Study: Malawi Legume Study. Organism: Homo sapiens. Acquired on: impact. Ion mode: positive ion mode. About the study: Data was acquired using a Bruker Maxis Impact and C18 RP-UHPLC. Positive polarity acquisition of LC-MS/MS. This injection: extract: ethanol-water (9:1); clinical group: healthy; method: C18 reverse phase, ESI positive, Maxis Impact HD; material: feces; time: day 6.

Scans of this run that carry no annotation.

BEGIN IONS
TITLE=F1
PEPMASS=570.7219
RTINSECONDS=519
140.068 8
145.094 6
184.879 7
191.023 6
203.103 5
211.101 6
232.997 5
233.924 7
244.991 7
248.159 8
252.277 6
268.301 6
282.256 6
284.308 9
285.823 5
291.157 7
300.295 18
301.205 6
302.826 8
336.906 6
345.214 8
352.806 12
358.745 9
403.098 7
437.796 6
462.706 6
500.508 7
518.255 9
528.974 8
544.346 8
567.336 7
568.371 8
568.466 6
568.563 25
568.881 8
570.722 100
END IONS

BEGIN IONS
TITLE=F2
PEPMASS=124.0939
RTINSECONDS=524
83.068 4
97.080 1
115.970 2
124.093 100
END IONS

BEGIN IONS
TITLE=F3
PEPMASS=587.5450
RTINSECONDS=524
90.983 8
176.032 7
184.897 10
226.958 8
247.114 11
248.865 14
249.206 8
250.152 10
250.868 13
255.208 8
284.794 6
284.823 6
287.026 6
298.968 10
299.147 19
301.160 8
302.826 6
303.822 8
312.288 6
320.868 9
325.813 6
343.780 9
349.022 6
352.817 10
382.822 10
386.849 6
389.935 5
404.757 7
426.818 10
447.720 6
497.822 6
544.764 7
545.690 7
584.521 6
585.477 9
587.543 100
END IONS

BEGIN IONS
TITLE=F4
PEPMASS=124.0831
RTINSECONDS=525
83.070 100
113.965 95
END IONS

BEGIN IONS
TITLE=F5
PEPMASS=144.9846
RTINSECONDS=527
121.971 100
123.971 6
131.965 17
END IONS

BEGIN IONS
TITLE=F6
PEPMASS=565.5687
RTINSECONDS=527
90.982 14
95.092 4
158.969 10
162.912 5
186.892 4
226.953 7
229.097 5
244.884 5
252.272 5
266.092 5
270.297 7
281.301 10
282.285 56
283.287 11
284.258 5
284.293 7
284.815 5
285.056 5
298.270 5
299.308 15
306.232 5
310.313 56
310.819 7
311.299 10
327.346 18
328.901 5
352.807 10
362.942 5
395.169 6
401.349 4
407.218 6
442.024 6
521.946 6
556.874 5
563.396 6
565.574 100
END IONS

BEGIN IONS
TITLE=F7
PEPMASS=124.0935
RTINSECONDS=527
83.068 2
97.086 1
115.963 1
116.963 1
116.978 2
124.092 100
END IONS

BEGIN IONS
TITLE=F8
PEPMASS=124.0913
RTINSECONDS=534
107.068 1
121.974 1
124.093 100
END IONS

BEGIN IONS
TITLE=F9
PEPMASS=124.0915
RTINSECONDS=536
83.068 8
107.067 4
115.968 1
116.975 1
124.093 100
END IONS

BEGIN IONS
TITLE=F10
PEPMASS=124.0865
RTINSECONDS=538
83.069 100
96.054 13
115.971 15
116.982 25
END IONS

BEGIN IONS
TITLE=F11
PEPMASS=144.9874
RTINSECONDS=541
103.961 4
121.972 100
131.968 13
144.989 14
END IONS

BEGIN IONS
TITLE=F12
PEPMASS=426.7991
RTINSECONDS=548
79.064 10
90.982 100
108.990 11
109.108 9
145.111 9
149.109 11
149.139 8
158.980 11
159.090 10
163.111 13
163.914 13
165.097 30
169.033 7
173.128 10
176.086 11
190.908 24
191.092 9
205.120 15
219.143 8
226.951 36
229.003 7
242.847 14
258.805 10
258.879 9
297.213 7
305.810 7
323.992 8
342.231 8
342.273 9
357.802 7
361.816 8
397.236 15
410.994 9
425.018 7
425.186 12
425.280 13
END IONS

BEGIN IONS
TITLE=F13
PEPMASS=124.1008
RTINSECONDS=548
83.069 60
84.051 90
84.069 100
107.063 40
END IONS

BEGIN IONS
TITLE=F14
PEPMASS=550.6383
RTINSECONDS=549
80.954 3
93.076 4
121.105 3
140.071 2
145.031 3
158.969 4
161.963 3
175.955 3
202.910 3
208.914 3
215.983 3
216.923 5
226.956 6
243.947 6
262.904 4
286.819 2
295.912 5
296.330 5
298.351 9
299.352 11
316.851 3
327.197 3
364.980 3
384.912 2
386.069 3
435.827 3
446.707 3
506.945 4
530.347 4
535.523 5
543.375 4
545.612 3
547.369 4
548.296 3
549.070 2
550.632 100
END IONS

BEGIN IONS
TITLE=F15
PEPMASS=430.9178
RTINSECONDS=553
80.956 7
90.984 30
134.865 8
135.119 6
146.921 6
158.967 14
159.103 8
165.097 15
166.103 8
167.077 8
175.154 7
176.086 6
184.895 8
190.105 5
193.055 10
206.896 7
226.953 100
250.885 9
261.188 5
266.856 5
276.215 9
362.942 13
363.095 7
365.104 8
366.885 6
370.128 6
385.152 6
401.308 6
401.333 6
428.239 7
428.293 6
429.318 17
429.379 13
END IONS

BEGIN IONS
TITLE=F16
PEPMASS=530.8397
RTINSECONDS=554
90.984 33
120.993 4
140.073 5
158.968 17
163.002 5
184.894 9
190.909 13
197.022 6
200.935 5
208.915 5
210.027 7
210.917 5
226.921 6
226.955 100
227.957 9
229.773 4
240.894 6
269.142 5
285.829 6
295.078 6
325.028 6
326.903 5
336.927 4
346.791 5
347.023 5
352.809 5
361.008 6
362.935 9
363.063 5
366.962 4
393.156 4
414.751 6
465.232 7
466.940 5
506.769 7
528.350 5
END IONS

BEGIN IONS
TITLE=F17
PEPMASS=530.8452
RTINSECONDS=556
82.033 8
90.983 50
91.989 7
158.967 22
159.968 4
172.048 5
184.893 16
190.912 18
191.033 6
191.884 8
192.902 7
226.955 100
243.948 4
246.843 4
284.799 5
310.845 6
336.920 4
342.783 8
347.792 5
362.931 7
362.989 6
363.783 4
364.147 6
364.920 5
394.981 7
397.382 8
420.791 5
424.718 5
460.410 7
471.303 8
485.793 5
487.013 7
487.959 5
511.355 6
END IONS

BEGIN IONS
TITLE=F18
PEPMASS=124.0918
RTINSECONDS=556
83.067 2
104.895 3
107.046 1
116.978 1
124.092 100
END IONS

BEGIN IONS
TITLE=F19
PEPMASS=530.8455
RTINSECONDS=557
90.967 4
90.983 18
133.985 6
135.095 5
158.967 32
159.972 4
162.054 6
184.894 6
190.909 6
191.027 8
192.911 5
216.928 5
226.223 6
226.955 100
245.030 5
250.254 5
253.075 3
256.958 4
259.094 3
264.927 3
267.099 4
272.965 4
330.826 4
335.213 4
345.321 4
346.785 4
362.928 4
364.932 4
369.164 4
373.313 5
414.764 6
446.727 5
460.088 3
465.231 4
505.003 5
529.115 4
END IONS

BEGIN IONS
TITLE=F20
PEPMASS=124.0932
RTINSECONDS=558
83.069 3
124.093 100
END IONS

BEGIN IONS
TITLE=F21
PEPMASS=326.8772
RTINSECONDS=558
90.984 100
104.012 4
107.969 4
108.996 3
158.969 62
159.120 4
184.892 5
187.105 4
190.127 5
190.906 3
191.911 7
208.985 5
218.127 4
238.879 4
263.888 4
264.024 3
279.906 4
281.902 3
284.997 3
287.008 5
325.287 3
END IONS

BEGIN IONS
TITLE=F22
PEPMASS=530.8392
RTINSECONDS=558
90.983 10
158.942 5
158.970 27
185.897 3
190.023 3
190.902 12
191.009 3
191.907 8
192.904 3
226.904 6
226.953 100
227.014 4
229.008 3
326.895 6
328.894 3
367.220 3
371.259 4
415.738 4
440.938 5
458.195 7
486.986 3
END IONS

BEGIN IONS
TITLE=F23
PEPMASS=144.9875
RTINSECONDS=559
121.972 100
123.969 6
131.967 12
144.987 23
END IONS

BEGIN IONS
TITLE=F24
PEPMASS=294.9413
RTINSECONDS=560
86.069 5
90.962 13
90.983 100
121.058 5
158.970 57
167.187 4
182.898 4
211.016 4
221.112 4
226.930 5
226.955 50
228.958 5
293.133 4
END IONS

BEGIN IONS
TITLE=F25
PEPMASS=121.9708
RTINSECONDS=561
98.955 5
105.049 6
121.972 100
END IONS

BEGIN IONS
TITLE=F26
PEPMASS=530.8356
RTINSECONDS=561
90.985 35
115.967 5
120.997 7
132.991 5
158.969 48
159.008 6
169.037 6
169.997 5
175.965 9
184.887 5
208.919 5
209.916 5
226.955 100
229.996 8
233.194 5
235.004 5
258.022 8
291.803 5
295.111 6
296.878 7
297.041 5
320.863 5
328.981 8
362.912 5
364.891 5
395.013 5
399.853 6
401.892 5
404.936 5
461.043 5
462.817 5
462.955 7
464.986 5
486.179 5
490.981 5
494.753 7
END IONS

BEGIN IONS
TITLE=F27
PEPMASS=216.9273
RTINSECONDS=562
80.955 100
82.950 7
90.983 24
98.081 17
129.056 9
148.941 7
162.052 8
174.104 8
198.159 9
END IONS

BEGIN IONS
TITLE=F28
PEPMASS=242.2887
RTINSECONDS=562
85.108 8
99.123 10
107.970 10
114.138 4
145.080 5
180.187 5
184.901 7
240.266 7
242.288 100
END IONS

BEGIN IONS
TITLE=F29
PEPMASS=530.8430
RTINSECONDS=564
90.984 38
98.111 4
142.087 4
158.969 31
185.063 4
190.906 12
226.955 100
235.975 4
238.911 3
258.912 6
270.981 3
284.813 10
286.993 4
294.947 9
304.961 5
361.242 3
362.934 4
362.983 3
365.000 3
394.016 6
414.777 3
471.142 4
528.358 3
END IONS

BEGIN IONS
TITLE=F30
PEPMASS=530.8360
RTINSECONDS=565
81.038 4
90.984 37
120.992 6
158.969 39
175.958 5
179.988 4
190.897 6
191.906 4
195.946 3
226.953 100
227.957 4
232.095 4
252.085 5
253.116 5
296.868 3
306.898 4
322.942 5
322.974 4
328.915 4
329.215 4
352.786 5
362.932 6
394.861 5
397.184 5
431.852 6
432.974 6
450.978 4
461.975 4
464.708 4
484.215 5
493.005 4
504.276 5
528.186 4
529.030 4
529.126 4
529.310 4
END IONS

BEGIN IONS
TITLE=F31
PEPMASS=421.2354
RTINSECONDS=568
80.953 10
87.982 4
90.986 7
127.152 6
146.986 11
158.967 10
168.010 7
184.889 7
197.082 7
215.001 5
221.063 15
226.957 20
255.033 8
270.891 5
284.790 4
284.829 8
286.985 6
287.201 4
321.128 14
322.125 6
351.006 5
352.804 13
401.007 7
418.974 5
419.002 5
419.085 6
419.238 5
419.280 11
421.237 100
END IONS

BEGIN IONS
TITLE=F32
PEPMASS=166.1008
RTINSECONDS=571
84.051 6
107.067 7
108.010 5
111.096 6
124.094 81
125.075 13
148.093 16
149.071 5
166.101 100
END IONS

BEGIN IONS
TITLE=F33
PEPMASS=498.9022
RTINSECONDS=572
90.982 15
101.078 6
110.999 8
124.095 6
158.968 63
182.903 10
184.899 15
196.871 6
219.062 6
226.955 100
227.960 5
247.942 6
258.837 6
264.134 6
283.935 9
295.990 5
298.063 9
304.981 5
320.876 24
327.882 6
337.923 5
345.245 8
362.934 12
365.024 7
414.965 5
415.284 7
418.988 6
429.339 5
430.226 5
430.856 6
456.960 8
478.323 6
496.328 22
496.556 8
497.273 7
497.328 7
END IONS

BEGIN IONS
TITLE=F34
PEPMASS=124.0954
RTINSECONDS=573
83.068 4
96.055 1
116.975 1
124.092 100
END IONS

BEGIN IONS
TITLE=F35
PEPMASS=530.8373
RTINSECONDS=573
90.983 19
158.972 39
159.974 4
184.893 4
190.904 6
195.970 5
200.952 11
225.738 4
226.955 100
227.957 11
228.952 4
229.056 5
235.041 4
264.931 4
289.011 5
294.942 11
306.884 4
327.892 4
350.818 4
352.820 4
362.926 8
388.238 5
393.272 4
397.072 5
414.982 4
461.923 8
463.201 5
465.222 4
484.177 6
485.334 4
486.942 4
487.091 5
503.811 4
528.305 4
529.014 6
529.321 5
END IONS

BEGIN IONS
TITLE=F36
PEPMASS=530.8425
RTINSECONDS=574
90.983 22
91.985 4
158.971 17
191.906 6
226.953 100
227.958 6
294.938 5
352.804 4
362.933 9
END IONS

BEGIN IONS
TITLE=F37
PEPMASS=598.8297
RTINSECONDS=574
90.982 16
148.938 5
158.969 38
176.972 4
184.891 11
187.078 4
195.976 5
209.050 5
218.856 5
226.955 100
242.002 6
243.949 5
259.898 5
284.817 6
285.952 5
294.941 21
297.156 14
326.885 9
336.901 6
341.365 6
352.798 5
361.936 5
362.929 23
380.216 6
398.953 6
398.988 6
423.200 5
430.916 6
443.955 5
448.033 5
462.879 7
481.874 6
531.471 6
559.037 7
595.367 7
596.406 5
END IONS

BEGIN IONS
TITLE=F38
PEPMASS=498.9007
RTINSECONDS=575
83.086 9
90.979 9
101.077 5
158.967 47
160.041 9
170.958 5
185.122 6
190.906 6
191.036 5
216.925 5
226.847 9
226.953 100
227.959 9
228.955 9
252.874 6
260.971 8
284.812 10
294.937 5
296.871 6
296.919 4
308.972 8
316.966 5
317.865 6
362.928 18
399.243 5
427.156 6
428.160 5
428.971 5
430.923 6
456.308 5
456.995 5
458.286 5
468.011 5
495.604 6
496.521 5
497.021 7
END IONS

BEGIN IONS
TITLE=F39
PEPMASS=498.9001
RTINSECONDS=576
90.982 21
101.075 5
158.944 5
158.968 60
159.974 6
160.969 4
162.910 10
165.909 4
170.034 5
175.954 5
190.906 6
226.878 6
226.956 100
227.961 9
250.885 5
253.093 10
253.875 5
262.152 5
273.114 5
276.941 6
283.007 5
284.777 5
285.820 4
294.942 5
320.860 4
360.988 6
361.914 4
362.925 20
363.911 5
365.142 8
388.844 9
430.911 13
438.088 5
456.841 7
496.227 5
496.576 4
END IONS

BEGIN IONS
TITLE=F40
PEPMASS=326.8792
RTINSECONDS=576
90.984 100
158.969 44
190.902 11
279.909 3
281.923 3
END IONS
